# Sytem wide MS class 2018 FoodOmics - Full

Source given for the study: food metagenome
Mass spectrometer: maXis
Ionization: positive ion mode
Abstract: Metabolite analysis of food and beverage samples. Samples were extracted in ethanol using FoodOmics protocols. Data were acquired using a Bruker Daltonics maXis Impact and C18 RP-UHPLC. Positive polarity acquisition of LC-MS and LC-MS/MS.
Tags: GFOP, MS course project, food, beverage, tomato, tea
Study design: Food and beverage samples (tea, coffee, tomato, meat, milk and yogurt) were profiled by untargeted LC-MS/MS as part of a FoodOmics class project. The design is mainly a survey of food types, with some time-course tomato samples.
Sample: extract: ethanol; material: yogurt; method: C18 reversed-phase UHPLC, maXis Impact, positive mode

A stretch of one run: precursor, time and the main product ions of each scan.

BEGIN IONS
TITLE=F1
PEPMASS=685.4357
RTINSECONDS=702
685.4357 100
END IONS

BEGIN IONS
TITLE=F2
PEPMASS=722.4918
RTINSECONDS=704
551.3293 100
495.2654 83
607.3921 78
685.4352 64
663.4554 63
552.3312 49
608.3940 43
496.2699 36
664.4559 33
439.2028 19
686.4373 19
609.3986 8
665.4581 6
440.2094 5
553.3368 5
497.2697 5
383.1401 4
687.4440 2
363.1633 1
END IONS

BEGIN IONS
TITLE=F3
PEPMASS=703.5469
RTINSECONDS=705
703.5458 100
701.5361 81
319.2223 17
409.3301 16
321.2413 10
445.2978 8
383.3111 8
405.2973 7
607.3962 6
615.4906 5
END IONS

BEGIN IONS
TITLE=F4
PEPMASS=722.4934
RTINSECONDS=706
607.3911 100
495.2662 94
685.4368 93
551.3307 92
608.3951 51
663.4545 46
686.4393 39
552.3320 37
664.4590 31
496.2707 31
439.2007 17
440.2070 11
609.3951 8
553.3329 6
497.2715 5
END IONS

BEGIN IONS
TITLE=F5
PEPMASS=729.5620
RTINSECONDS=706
727.5502 100
729.5645 81
685.4393 70
686.4396 48
319.2229 20
687.4390 19
445.2906 12
321.2358 9
639.4990 9
447.3087 8
641.5129 8
173.0783 6
431.3141 6
320.2339 5
END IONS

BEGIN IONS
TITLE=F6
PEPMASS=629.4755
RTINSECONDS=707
629.4739 100
491.4067 11
563.4661 10
327.2526 7
627.4548 5
325.2358 5
END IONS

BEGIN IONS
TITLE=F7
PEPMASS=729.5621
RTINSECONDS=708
727.5493 100
729.5655 80
685.4349 29
319.2272 17
686.4394 14
321.2407 10
445.2921 10
409.3318 6
639.4957 6
641.5139 6
447.3118 5
320.2308 4
448.3117 4
640.4994 4
687.4464 3
410.3365 3
END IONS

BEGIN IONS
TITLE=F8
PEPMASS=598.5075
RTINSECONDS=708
299.2198 100
493.4265 66
409.3328 57
515.4102 38
593.0955 36
155.1460 27
381.3060 26
300.2285 24
END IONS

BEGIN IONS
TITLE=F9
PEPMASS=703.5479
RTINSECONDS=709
703.5482 100
701.5341 65
293.2091 11
319.2247 6
409.3311 6
321.2409 6
615.4927 6
383.3177 5
613.4839 4
419.2751 3
447.3067 3
445.2928 3
616.4935 2
295.2136 2
291.1888 2
421.2909 2
448.3119 2
431.3156 2
95.0873 2
410.3331 2
407.3219 2
700.5679 2
446.2962 1
575.5097 1
618.5159 1
END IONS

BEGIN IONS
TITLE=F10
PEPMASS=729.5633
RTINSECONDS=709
729.5647 100
727.5500 61
685.4385 12
319.2256 8
321.2418 8
639.4957 8
447.3074 6
445.2966 5
686.4385 5
641.5250 5
409.3308 5
448.3188 4
642.5113 3
577.4644 2
322.2438 2
263.2382 2
431.3175 2
411.3531 2
END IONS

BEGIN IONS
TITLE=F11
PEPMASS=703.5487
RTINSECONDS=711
703.5488 100
701.5337 78
293.2103 8
613.4855 7
409.3327 7
383.3150 6
615.4962 6
321.2429 5
319.2264 4
447.3022 4
419.2714 3
411.3484 3
291.1889 3
384.3193 3
295.2224 3
445.2901 3
97.1033 2
614.4785 2
616.5037 2
294.2144 2
410.3340 2
421.2917 2
420.2851 2
594.5156 2
431.2998 1
407.3073 1
END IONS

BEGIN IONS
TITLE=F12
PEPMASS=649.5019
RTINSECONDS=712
649.5012 100
495.4420 23
517.4250 12
496.4466 8
299.2217 8
155.0676 8
393.2602 6
327.2570 5
518.4297 5
421.2948 5
355.2830 4
211.2050 4
183.1749 4
422.2881 3
450.3271 2
394.2636 2
449.3254 2
300.2271 2
95.0868 2
109.1065 2
END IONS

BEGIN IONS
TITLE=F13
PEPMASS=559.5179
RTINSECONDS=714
559.5174 100
559.4477 3
559.3929 3
END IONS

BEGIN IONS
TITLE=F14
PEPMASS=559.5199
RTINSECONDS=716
559.5169 100
285.2450 2
END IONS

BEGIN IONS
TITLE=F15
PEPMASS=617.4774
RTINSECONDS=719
617.4757 100
615.4984 92
540.0057 23
615.5751 22
477.9915 13
558.0100 11
313.2352 10
479.4070 8
391.2832 7
475.9907 7
END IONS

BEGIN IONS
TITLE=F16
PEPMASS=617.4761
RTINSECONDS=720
617.4785 100
615.5001 86
615.5790 24
540.0073 18
313.2378 14
475.9923 14
477.9908 13
558.0177 9
335.2200 9
313.2787 7
END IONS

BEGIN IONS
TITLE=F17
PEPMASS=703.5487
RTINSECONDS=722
703.5478 100
701.5322 14
293.2085 8
447.3141 7
411.3521 5
383.3179 4
321.2420 4
477.3560 4
587.4622 4
475.3438 4
448.3143 3
322.2436 3
323.2557 3
701.4834 2
339.2937 2
253.2079 2
615.5017 2
419.2652 2
END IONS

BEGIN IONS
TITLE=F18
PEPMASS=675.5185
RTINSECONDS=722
675.5162 100
549.4842 23
571.4725 11
393.2585 10
550.4985 7
265.2530 6
572.4793 5
381.2989 5
184.0739 5
447.3118 4
127.0359 4
328.2509 3
673.4861 3
END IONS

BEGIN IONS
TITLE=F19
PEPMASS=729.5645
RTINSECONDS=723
729.5618 100
727.5469 20
319.2246 9
447.3096 7
293.2070 6
685.4321 5
445.2975 4
END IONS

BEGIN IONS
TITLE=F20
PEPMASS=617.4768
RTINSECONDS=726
617.4742 100
615.4968 30
507.4366 13
540.0029 9
313.2405 7
614.5417 7
353.2691 6
615.5900 6
508.4484 5
355.2827 4
558.0079 4
417.2962 4
183.1710 4
109.1011 3
395.3151 3
END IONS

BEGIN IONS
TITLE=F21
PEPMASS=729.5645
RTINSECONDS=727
729.5650 100
321.2388 11
727.5474 10
447.3076 8
641.5140 5
409.3316 4
448.3138 3
293.2044 3
642.5182 3
322.2440 2
437.3672 2
449.3258 2
425.3287 2
319.2246 2
613.4818 2
410.3303 1
619.5331 1
623.5063 1
294.2118 1
573.4843 1
643.5184 1
431.3169 1
529.3819 1
685.4551 1
111.1178 1
447.2628 1
577.4830 1
585.4548 1
END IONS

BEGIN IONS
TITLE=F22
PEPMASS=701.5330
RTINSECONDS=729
321.2415 100
383.3152 88
293.2080 88
701.5328 73
615.4927 65
419.2729 55
411.3504 43
589.4775 38
475.3412 30
397.2940 23
323.2555 23
449.3215 23
617.5089 22
447.3095 22
616.5060 22
295.2220 22
405.2981 19
420.2852 18
594.5210 17
322.2412 16
433.3247 15
587.4601 15
425.3282 13
588.4700 13
593.5172 13
121.1010 12
448.3140 12
450.3290 12
END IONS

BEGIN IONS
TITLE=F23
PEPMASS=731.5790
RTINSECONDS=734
729.5647 100
731.5796 87
321.2402 15
319.2243 6
447.3058 4
409.3314 4
449.3222 3
641.5094 3
728.5479 3
322.2476 2
643.5140 2
613.4868 2
320.2271 2
642.5148 2
295.2215 2
323.2552 2
448.3105 2
431.3212 2
585.4620 2
473.3317 1
410.3327 1
END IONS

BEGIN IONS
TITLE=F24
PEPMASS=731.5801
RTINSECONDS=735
729.5637 100
731.5792 82
321.2397 14
319.2267 9
449.3223 6
411.3473 5
323.2544 4
641.5097 4
409.3317 4
447.3046 4
473.3231 3
320.2236 3
643.5226 3
642.5230 3
431.3167 2
729.6574 2
728.5482 2
448.3136 2
605.4771 2
END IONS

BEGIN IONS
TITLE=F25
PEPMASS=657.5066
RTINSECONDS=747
657.5064 100
547.4709 11
355.2854 7
353.2726 5
548.4788 4
431.3091 4
570.4575 4
409.3326 4
569.4572 4
407.3163 2
END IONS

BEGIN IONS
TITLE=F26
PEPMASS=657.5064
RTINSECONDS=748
657.5055 100
547.4717 9
355.2839 9
407.3127 6
569.4509 6
353.2642 4
548.4747 4
377.2657 4
591.4981 4
429.2966 4
375.2499 3
570.4543 2
356.2875 2
409.3272 2
408.3222 2
430.3024 2
431.3136 2
263.2365 2
END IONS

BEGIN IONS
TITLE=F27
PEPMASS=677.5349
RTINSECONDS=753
677.5300 100
545.4542 18
523.4736 14
421.2952 13
524.4766 13
449.3278 11
155.0672 8
355.2852 7
327.2502 7
675.5262 5
422.2931 5
END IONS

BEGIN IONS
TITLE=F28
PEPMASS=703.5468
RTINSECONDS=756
703.5486 100
549.4888 15
571.4674 13
550.4897 9
421.2950 7
572.4706 6
381.2975 6
475.3434 5
701.5266 5
327.2512 5
END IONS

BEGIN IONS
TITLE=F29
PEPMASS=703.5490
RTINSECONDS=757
703.5487 100
571.4714 12
701.5361 9
549.4865 9
155.0674 7
599.5046 6
475.3386 4
421.3003 3
327.2548 3
550.4924 3
END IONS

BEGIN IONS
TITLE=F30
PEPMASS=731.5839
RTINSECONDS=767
731.5804 100
729.5610 42
447.3119 11
321.2365 11
603.5409 7
643.5217 6
323.2552 6
439.3777 5
625.5200 4
END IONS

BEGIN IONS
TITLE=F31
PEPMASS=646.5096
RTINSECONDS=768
646.5123 100
643.5314 48
644.5352 32
535.4742 23
363.2499 13
355.2835 12
377.2626 12
395.3172 9
END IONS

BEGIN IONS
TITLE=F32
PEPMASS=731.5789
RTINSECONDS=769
731.5770 100
729.5642 40
321.2408 20
447.3044 15
643.5233 6
625.5124 6
603.5332 5
411.3530 5
439.3787 5
323.2582 4
265.2465 3
626.5195 3
END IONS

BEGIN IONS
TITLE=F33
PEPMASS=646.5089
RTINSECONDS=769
646.5068 100
643.5291 47
644.5316 33
535.4775 22
341.2689 14
557.4501 9
381.3053 9
115.9665 8
END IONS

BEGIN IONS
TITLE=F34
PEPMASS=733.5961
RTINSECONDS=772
733.5945 100
731.5814 78
730.5645 16
321.2360 7
411.3511 6
323.2536 6
477.3530 5
322.2457 4
END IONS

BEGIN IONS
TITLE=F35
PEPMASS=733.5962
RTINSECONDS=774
733.5962 100
731.5827 44
321.2434 9
323.2549 6
730.5615 5
615.4984 5
411.3438 5
479.3175 3
353.2435 3
648.5099 3
END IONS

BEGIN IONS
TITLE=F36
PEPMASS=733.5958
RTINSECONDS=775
733.5950 100
731.5818 63
321.2423 12
589.4838 8
615.5051 7
411.3495 6
323.2580 5
625.5020 5
475.3384 4
505.3883 4
447.3095 4
479.3133 4
647.5054 4
383.3222 4
433.3281 4
412.3524 3
85.1029 3
730.5697 3
617.5225 3
618.5349 3
END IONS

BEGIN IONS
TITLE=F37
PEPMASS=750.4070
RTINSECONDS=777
709.3792 100
710.3833 56
711.3807 46
712.3792 17
713.3823 4
747.5774 3
694.3674 2
END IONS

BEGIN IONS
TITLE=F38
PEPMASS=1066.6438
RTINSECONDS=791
601.5172 100
602.5227 43
220.0388 21
820.5433 20
599.5045 16
448.1227 11
821.5562 10
466.1402 8
600.5072 8
1066.6464 7
603.5228 6
END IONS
